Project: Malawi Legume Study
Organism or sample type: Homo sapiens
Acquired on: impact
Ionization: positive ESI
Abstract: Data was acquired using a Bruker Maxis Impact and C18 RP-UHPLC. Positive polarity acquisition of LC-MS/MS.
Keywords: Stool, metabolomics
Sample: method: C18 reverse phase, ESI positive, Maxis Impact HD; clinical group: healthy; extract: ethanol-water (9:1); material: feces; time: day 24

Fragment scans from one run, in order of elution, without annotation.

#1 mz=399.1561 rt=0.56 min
193.1087 <46%>
253.0930 <11%>
257.1150 <8%>
284.9721 <9%>
299.0996 <13%>
313.2151 <9%>
349.0854 <8%>
354.0545 <9%>
388.0411 <12%>
399.1543 <100%>

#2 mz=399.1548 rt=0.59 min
115.9608 <7%>
193.1071 <34%>
204.0907 <8%>
225.1274 <7%>
245.1358 <4%>
266.2734 <6%>
268.0979 <7%>
287.1028 <5%>
311.1447 <6%>
399.1558 <100%>

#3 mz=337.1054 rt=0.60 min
84.0790 <9%>
134.0311 <10%>
195.0163 <8%>
260.9675 <11%>
291.1250 <9%>
295.2076 <9%>
304.9830 <10%>
320.0262 <9%>
330.0184 <8%>
337.1056 <100%>

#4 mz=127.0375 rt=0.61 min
80.9924 <7%>
84.0433 <5%>
84.9604 <51%>
97.9874 <7%>
99.0409 <4%>
109.0651 <5%>
124.0180 <5%>
127.0385 <100%>

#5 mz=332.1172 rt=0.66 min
123.0545 <43%>
136.0635 <14%>
149.0586 <24%>
162.0548 <30%>
208.0585 <64%>
221.1154 <13%>
269.0872 <11%>
279.0663 <11%>
314.0859 <11%>
332.1148 <100%>

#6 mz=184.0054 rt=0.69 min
97.9679 <17%>
113.9609 <27%>
125.0572 <27%>
130.0397 <37%>
141.9599 <20%>
141.9747 <21%>
159.9671 <28%>
162.0341 <21%>
177.9791 <15%>
184.0060 <100%>

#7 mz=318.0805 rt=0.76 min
153.9494 <14%>
173.9886 <12%>
254.0405 <18%>
272.0474 <100%>
278.0548 <12%>
290.0566 <30%>
293.0282 <16%>
295.0656 <66%>
311.0343 <13%>
313.0730 <13%>

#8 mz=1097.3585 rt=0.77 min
202.0511 <100%>
203.0527 <7%>
220.0614 <18%>
381.1126 <86%>
382.1157 <14%>
383.1095 <9%>
560.1744 <66%>
561.1773 <13%>
562.1712 <9%>
739.2357 <18%>

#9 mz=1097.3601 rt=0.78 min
202.0511 <100%>
203.0539 <7%>
220.0619 <16%>
381.1130 <89%>
382.1154 <12%>
383.1095 <8%>
560.1750 <63%>
561.1762 <15%>
562.1744 <9%>
739.2357 <16%>

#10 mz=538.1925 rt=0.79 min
83.0848 <100%>
84.0885 <9%>
180.0689 <53%>
181.0705 <5%>
198.0785 <14%>
277.0503 <5%>
359.1308 <67%>
360.1337 <10%>
361.1260 <7%>

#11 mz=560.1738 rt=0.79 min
83.0848 <13%>
122.0935 <25%>
202.0503 <100%>
203.0546 <8%>
204.0496 <4%>
220.0621 <30%>
346.0730 <5%>
351.0219 <4%>
381.1127 <28%>
382.1147 <4%>

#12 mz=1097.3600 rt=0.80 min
202.0511 <100%>
203.0538 <7%>
220.0618 <16%>
381.1129 <87%>
382.1161 <13%>
383.1104 <8%>
560.1744 <74%>
561.1772 <15%>
562.1719 <10%>
739.2361 <19%>

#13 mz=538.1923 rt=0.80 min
83.0847 <100%>
84.0879 <7%>
180.0689 <50%>
181.0739 <3%>
182.0686 <2%>
198.0796 <16%>
277.0531 <6%>
359.1305 <62%>
360.1313 <10%>
361.1275 <6%>

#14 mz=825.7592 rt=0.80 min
83.0846 <48%>
346.0718 <20%>
351.0195 <24%>
433.0974 <16%>
468.1368 <36%>
512.0706 <58%>
557.1662 <100%>
557.6691 <48%>
558.1674 <49%>
594.1508 <17%>

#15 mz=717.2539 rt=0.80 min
83.0849 <43%>
84.0885 <3%>
180.0690 <27%>
181.0719 <2%>
198.0795 <5%>
277.0516 <3%>
359.1303 <100%>
360.1331 <17%>
361.1283 <10%>
538.1900 <3%>

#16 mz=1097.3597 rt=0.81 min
202.0512 <77%>
220.0618 <14%>
381.1129 <69%>
382.1160 <10%>
560.1746 <100%>
561.1767 <21%>
562.1729 <13%>
646.6984 <9%>
739.2358 <25%>
740.2384 <7%>

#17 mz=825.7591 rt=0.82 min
83.0849 <87%>
305.0285 <27%>
346.0677 <31%>
351.0214 <36%>
468.1392 <32%>
512.0699 <67%>
557.1646 <100%>
557.6681 <46%>
558.1650 <42%>
594.1490 <28%>

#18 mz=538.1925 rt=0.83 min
83.0848 <100%>
84.0882 <6%>
180.0690 <54%>
181.0729 <5%>
182.0675 <2%>
198.0803 <15%>
277.0541 <10%>
359.1302 <83%>
360.1336 <10%>
361.1283 <8%>

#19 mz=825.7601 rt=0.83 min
83.0843 <41%>
305.0340 <20%>
346.0725 <18%>
351.0207 <23%>
433.1034 <18%>
468.1394 <20%>
512.0723 <47%>
557.1656 <100%>
557.6675 <42%>
558.1652 <36%>

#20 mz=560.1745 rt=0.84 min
83.0852 <10%>
122.0934 <31%>
140.1066 <5%>
202.0506 <100%>
203.0531 <8%>
204.0472 <7%>
220.0611 <39%>
346.0685 <7%>
381.1113 <38%>
387.1119 <5%>

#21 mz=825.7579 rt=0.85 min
83.0851 <34%>
268.9444 <18%>
305.0324 <18%>
351.0222 <36%>
433.1000 <22%>
468.1382 <29%>
512.0722 <51%>
557.1672 <100%>
557.6674 <44%>
558.1676 <34%>

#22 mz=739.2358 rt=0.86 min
83.0847 <15%>
122.0935 <19%>
202.0514 <100%>
203.0533 <11%>
220.0624 <31%>
381.1122 <91%>
382.1145 <18%>
387.1138 <9%>
468.1350 <15%>
560.1732 <12%>

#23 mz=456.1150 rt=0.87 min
135.9378 <27%>
153.9501 <23%>
170.9783 <27%>
171.9615 <36%>
186.9459 <16%>
188.9858 <39%>
250.9369 <23%>
268.9411 <57%>
351.0177 <48%>
433.0974 <100%>

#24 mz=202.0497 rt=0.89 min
81.0703 <4%>
119.9687 <11%>
121.9667 <3%>
122.0935 <100%>
123.0956 <6%>
132.9614 <3%>
140.1039 <15%>
154.0830 <4%>
177.9524 <3%>
202.0483 <20%>

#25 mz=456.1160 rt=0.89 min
135.9369 <42%>
153.9489 <57%>
170.9751 <40%>
186.9485 <46%>
188.9842 <55%>
268.9440 <45%>
284.9149 <35%>
351.0223 <46%>
433.0991 <100%>
434.1078 <31%>

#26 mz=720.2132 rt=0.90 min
83.0844 <55%>
180.0674 <27%>
198.0807 <10%>
359.1312 <100%>
360.1348 <13%>
361.1320 <13%>
380.1037 <5%>
398.1159 <9%>
541.1218 <10%>
541.1532 <13%>

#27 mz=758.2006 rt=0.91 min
100.1101 <94%>
135.9373 <53%>
188.9823 <38%>
224.0337 <70%>
268.9431 <93%>
333.0111 <34%>
351.0199 <76%>
433.1004 <56%>
594.1491 <100%>
596.1439 <45%>

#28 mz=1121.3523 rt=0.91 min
202.0532 <18%>
224.0330 <100%>
381.1137 <17%>
403.0930 <46%>
405.0858 <11%>
425.0796 <12%>
582.1576 <36%>
583.1603 <11%>
598.1400 <10%>
761.2163 <19%>

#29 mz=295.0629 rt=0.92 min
135.9394 <16%>
170.0240 <12%>
218.0177 <15%>
236.0316 <18%>
254.0391 <16%>
272.0489 <66%>
274.0465 <16%>
277.0584 <33%>
290.0606 <63%>
295.0653 <100%>

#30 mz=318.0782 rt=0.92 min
135.9356 <19%>
153.9487 <20%>
170.0281 <28%>
172.0438 <24%>
236.0278 <22%>
254.0370 <45%>
272.0508 <89%>
290.0548 <51%>
295.0641 <100%>
313.0677 <26%>

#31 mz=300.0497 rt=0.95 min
135.9353 <10%>
236.0245 <12%>
252.0266 <8%>
254.0381 <34%>
272.0474 <100%>
273.0464 <12%>
277.0553 <20%>
290.0605 <37%>
292.0553 <8%>
295.0661 <62%>

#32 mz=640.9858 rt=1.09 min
107.9392 <45%>
214.9282 <50%>
311.0110 <47%>
341.1037 <43%>
356.7629 <53%>
359.2132 <43%>
438.6965 <59%>
525.1636 <60%>
602.0208 <83%>
640.9927 <100%>

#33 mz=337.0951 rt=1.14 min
147.0425 <90%>
196.1078 <81%>
214.9390 <90%>
256.9459 <74%>
270.9671 <90%>
272.8700 <100%>
276.9094 <74%>
279.2211 <77%>
285.1488 <77%>
314.9277 <74%>

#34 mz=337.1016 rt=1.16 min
136.0611 <6%>
185.0005 <6%>
231.0278 <7%>
257.3200 <7%>
311.1936 <6%>
321.2235 <12%>
330.9396 <6%>
331.2201 <7%>
335.2120 <7%>
337.1054 <100%>

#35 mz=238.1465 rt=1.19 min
129.0693 <15%>
137.0601 <10%>
148.0008 <10%>
163.0750 <25%>
175.0722 <16%>
177.0946 <11%>
190.9673 <9%>
192.1007 <27%>
213.9268 <11%>
238.1459 <100%>

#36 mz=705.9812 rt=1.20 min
277.1223 <10%>
340.2243 <11%>
345.2353 <13%>
463.5316 <15%>
611.7668 <10%>
631.0779 <9%>
631.9199 <10%>
644.0082 <100%>
645.0159 <24%>
705.9913 <33%>

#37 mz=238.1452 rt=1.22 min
85.0650 <9%>
109.1012 <10%>
145.0598 <8%>
146.0565 <8%>
158.0666 <9%>
164.0702 <11%>
192.1010 <13%>
194.1144 <11%>
198.1084 <6%>
238.1429 <100%>

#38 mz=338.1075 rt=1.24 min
142.9842 <30%>
143.0803 <30%>
178.9079 <36%>
207.1546 <26%>
233.9412 <30%>
294.2778 <35%>
295.1991 <42%>
313.1984 <40%>
336.1514 <29%>
338.1069 <100%>

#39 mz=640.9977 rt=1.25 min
246.3061 <51%>
309.9918 <54%>
345.1048 <46%>
454.4208 <51%>
457.4074 <63%>
524.8152 <67%>
579.9888 <48%>
582.0250 <71%>
602.0291 <100%>
640.9934 <60%>

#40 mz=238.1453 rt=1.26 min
91.0556 <7%>
123.0400 <7%>
125.0806 <7%>
145.0699 <17%>
159.0836 <7%>
167.9224 <7%>
175.0818 <14%>
183.0003 <6%>
192.1005 <33%>
238.1425 <100%>

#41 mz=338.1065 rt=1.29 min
157.0172 <29%>
158.9571 <26%>
231.9280 <37%>
234.0017 <37%>
289.1760 <33%>
291.2747 <32%>
302.0029 <41%>
302.0999 <32%>
311.1943 <38%>
338.1058 <100%>

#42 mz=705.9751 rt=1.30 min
228.0417 <6%>
242.9319 <5%>
300.9272 <5%>
483.6581 <5%>
501.3121 <5%>
612.5834 <5%>
643.8607 <7%>
644.0082 <100%>
645.0079 <16%>
685.9671 <5%>

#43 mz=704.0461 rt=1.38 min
258.7283 <8%>
290.9487 <8%>
467.5637 <9%>
491.5897 <7%>
510.8902 <9%>
518.0060 <9%>
640.9895 <12%>
644.0076 <100%>
645.0109 <32%>
669.6379 <11%>

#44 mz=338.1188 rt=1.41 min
202.0125 <54%>
206.1125 <38%>
215.0961 <62%>
235.8734 <37%>
283.9250 <37%>
300.9064 <46%>
313.2009 <37%>
329.0198 <38%>
331.2134 <100%>
332.9292 <60%>

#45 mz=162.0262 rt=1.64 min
84.9555 <52%>
116.9635 <45%>
117.0541 <43%>
119.0198 <68%>
125.9909 <45%>
133.0512 <52%>
134.0571 <100%>
139.9884 <89%>
144.0419 <100%>
157.0157 <91%>

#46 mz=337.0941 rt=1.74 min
136.0788 <100%>
136.9244 <66%>
189.0043 <56%>
192.0324 <59%>
194.1197 <59%>
194.1714 <88%>
236.1969 <59%>
246.9258 <88%>
328.0919 <71%>
331.1572 <71%>

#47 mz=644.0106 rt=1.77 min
352.8403 <3%>
507.7972 <3%>
531.9874 <3%>
545.0952 <3%>
555.0918 <3%>
602.0300 <6%>
641.0027 <12%>
641.4708 <3%>
641.5106 <4%>
644.0121 <100%>

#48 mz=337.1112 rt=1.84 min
111.0638 <55%>
137.0839 <72%>
146.0620 <62%>
155.0531 <66%>
252.0132 <100%>
264.8934 <51%>
294.0757 <70%>
331.2195 <85%>
332.2008 <53%>
335.1678 <85%>

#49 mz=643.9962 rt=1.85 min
316.6908 <33%>
324.8651 <33%>
345.0469 <36%>
391.1599 <31%>
492.1295 <35%>
520.9507 <38%>
552.4193 <34%>
563.8334 <29%>
622.0197 <80%>
641.0076 <100%>

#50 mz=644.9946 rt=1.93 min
337.1140 <69%>
350.0797 <57%>
353.9983 <53%>
384.8459 <64%>
483.1922 <53%>
525.4417 <53%>
532.0941 <53%>
556.0757 <100%>
590.4446 <83%>
602.4260 <59%>

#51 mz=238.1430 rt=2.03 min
83.0463 <10%>
115.0390 <12%>
146.9971 <10%>
163.0714 <16%>
164.0679 <10%>
175.0756 <11%>
187.8431 <9%>
195.0486 <10%>
213.9276 <19%>
238.1453 <100%>

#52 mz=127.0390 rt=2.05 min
84.9595 <100%>
85.9612 <8%>
120.9827 <11%>
127.0369 <52%>

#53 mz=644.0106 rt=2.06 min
215.0069 <7%>
323.1135 <7%>
346.1535 <7%>
545.6598 <9%>
555.9327 <7%>
602.0071 <12%>
603.0522 <9%>
641.0035 <32%>
641.2833 <8%>
644.0104 <100%>

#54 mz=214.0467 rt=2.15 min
83.0216 <8%>
84.9575 <7%>
125.9637 <8%>
150.9493 <11%>
158.0365 <13%>
170.9070 <8%>
193.0540 <10%>
205.0354 <7%>
207.9547 <7%>
214.0474 <100%>

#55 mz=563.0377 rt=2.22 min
263.0903 <4%>
271.0294 <12%>
293.0139 <100%>
294.0166 <11%>
295.0031 <5%>
295.1075 <4%>
310.9680 <4%>
311.0269 <4%>
313.0256 <4%>
546.2373 <4%>

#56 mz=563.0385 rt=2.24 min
213.9874 <5%>
271.0374 <7%>
272.0462 <4%>
293.0144 <100%>
294.0157 <17%>
295.0130 <13%>
308.0005 <5%>
311.0204 <9%>
450.0204 <5%>
461.1579 <4%>

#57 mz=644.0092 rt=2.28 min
343.1229 <9%>
459.6705 <9%>
468.7491 <8%>
505.0745 <8%>
530.2660 <8%>
530.5107 <10%>
570.5542 <8%>
641.0075 <8%>
641.5200 <11%>
644.0088 <100%>

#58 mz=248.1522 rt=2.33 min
112.1109 <22%>
119.0463 <13%>
155.1171 <40%>
182.0711 <7%>
210.0682 <12%>
225.0900 <100%>
226.0946 <17%>
229.1987 <37%>
230.2081 <6%>
248.1547 <60%>

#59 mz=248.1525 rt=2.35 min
119.0481 <7%>
129.1391 <10%>
155.1174 <29%>
203.2260 <8%>
225.0910 <100%>
226.0963 <13%>
227.1483 <8%>
229.2023 <33%>
230.2076 <8%>
248.1522 <87%>

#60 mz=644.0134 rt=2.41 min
360.0167 <8%>
418.0921 <9%>
519.9952 <7%>
530.5249 <8%>
577.0695 <7%>
602.0189 <8%>
624.2194 <7%>
641.0037 <18%>
641.5029 <11%>
644.0115 <100%>
